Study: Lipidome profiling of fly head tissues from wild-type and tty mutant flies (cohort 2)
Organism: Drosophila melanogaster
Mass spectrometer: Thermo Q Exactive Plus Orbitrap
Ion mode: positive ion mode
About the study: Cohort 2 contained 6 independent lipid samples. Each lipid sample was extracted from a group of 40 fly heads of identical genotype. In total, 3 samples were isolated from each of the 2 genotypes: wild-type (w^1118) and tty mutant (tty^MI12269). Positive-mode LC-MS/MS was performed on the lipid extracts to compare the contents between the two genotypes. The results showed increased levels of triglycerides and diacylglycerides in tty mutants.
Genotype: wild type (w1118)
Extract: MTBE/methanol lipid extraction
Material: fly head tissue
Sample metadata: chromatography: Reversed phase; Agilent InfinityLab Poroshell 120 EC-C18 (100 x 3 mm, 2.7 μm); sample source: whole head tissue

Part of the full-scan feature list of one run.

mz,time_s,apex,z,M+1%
837.692,958,2.4e5,-,-
523.471,958,8.2e5,-,-
824.731,958,1.8e5,-,-
940.832,958,1.6e5,-,-
865.666,958,1.3e5,-,-
526.431,958,1.2e5,-,-
554.425,959,1.7e5,-,-
549.448,959,1.3e5,-,-
882.683,959,3.0e5,-,-
882.723,960,4.6e5,1,42
777.694,960,3.7e5,-,-
399.250,960,3.1e5,-,-
524.475,960,3.0e5,-,-
863.689,960,2.6e5,-,-
794.010,960,1.9e5,-,-
750.558,960,1.9e5,-,-
795.429,960,1.8e5,-,-
510.399,960,1.8e5,-,-
478.388,960,1.7e5,-,-
610.183,960,1.6e5,-,-
473.439,960,1.6e5,-,-
825.734,960,1.6e5,-,-
885.671,960,1.4e5,-,-
536.957,960,1.2e5,-,-
895.590,960,2.5e5,-,-
332.330,960,1.3e5,-,-
881.682,961,4.3e5,-,-
686.503,961,1.3e5,-,-
815.652,961,5.0e5,-,-
772.719,961,2.8e5,-,-
964.810,961,1.5e5,-,-
550.490,962,7.4e5,1,24
882.828,962,2.0e5,-,-
550.454,962,1.2e5,-,-
684.202,962,1.5e5,-,-
816.655,963,3.8e5,-,-
896.769,963,3.0e5,-,-
850.748,963,1.7e5,-,-
438.378,963,1.5e5,-,-
549.453,964,2.3e5,-,-
795.435,964,1.8e5,-,-
726.660,964,1.3e5,-,-
380.279,964,2.1e5,-,-
951.797,964,1.8e5,-,-
819.992,964,1.4e5,-,-
332.149,964,1.2e5,-,-
575.465,964,1.2e5,-,-
594.943,965,1.2e5,-,-
897.771,965,1.8e5,-,-
549.459,965,1.7e5,-,-
908.698,966,1.7e5,-,-
828.702,966,3.6e5,-,-
764.573,966,3.0e5,-,-
445.277,966,1.9e5,-,-
304.299,966,1.5e5,-,-
737.646,966,1.3e5,-,-
431.262,967,2.6e5,-,-
829.726,967,1.2e5,-,-
850.766,967,3.6e5,-,-
803.711,968,3.4e5,-,-
785.734,968,1.2e5,-,-
554.426,968,1.6e5,-,-
816.706,969,1.4e5,-,-
841.667,969,5.1e5,-,-
784.729,969,3.5e5,-,-
907.696,969,2.6e5,-,-
811.746,970,6.4e5,-,-
309.203,970,1.5e5,-,-
563.503,970,1.3e5,-,-
367.335,971,5.7e5,-,-
731.577,971,1.5e5,-,-
813.693,972,9.6e5,-,-
957.866,972,4.7e5,-,-
867.683,972,2.8e5,-,-
901.802,972,1.5e5,-,-
933.712,972,1.5e5,-,-
432.885,972,1.3e5,-,-
718.537,972,1.3e5,-,-
911.718,972,1.3e5,-,-
686.504,972,1.6e5,-,-
758.568,972,1.5e5,-,-
740.521,972,1.2e5,-,-
884.769,973,2.5e5,1,78
719.690,973,2.3e5,-,-
368.339,973,1.8e5,-,-
868.684,973,1.8e5,-,-
420.318,973,1.2e5,-,-
466.373,973,1.2e5,-,-
898.784,974,1.1e6,1,56
839.708,974,9.7e5,1,65
942.847,974,8.7e5,1,73
877.724,974,8.0e5,1,67
956.863,974,5.9e5,-,-
814.696,974,5.3e5,1,39
842.669,974,2.9e5,-,-
377.320,974,2.3e5,-,-
384.207,974,1.5e5,-,-
752.674,974,1.5e5,-,-
866.728,974,1.5e5,-,-
747.722,974,1.4e5,-,-
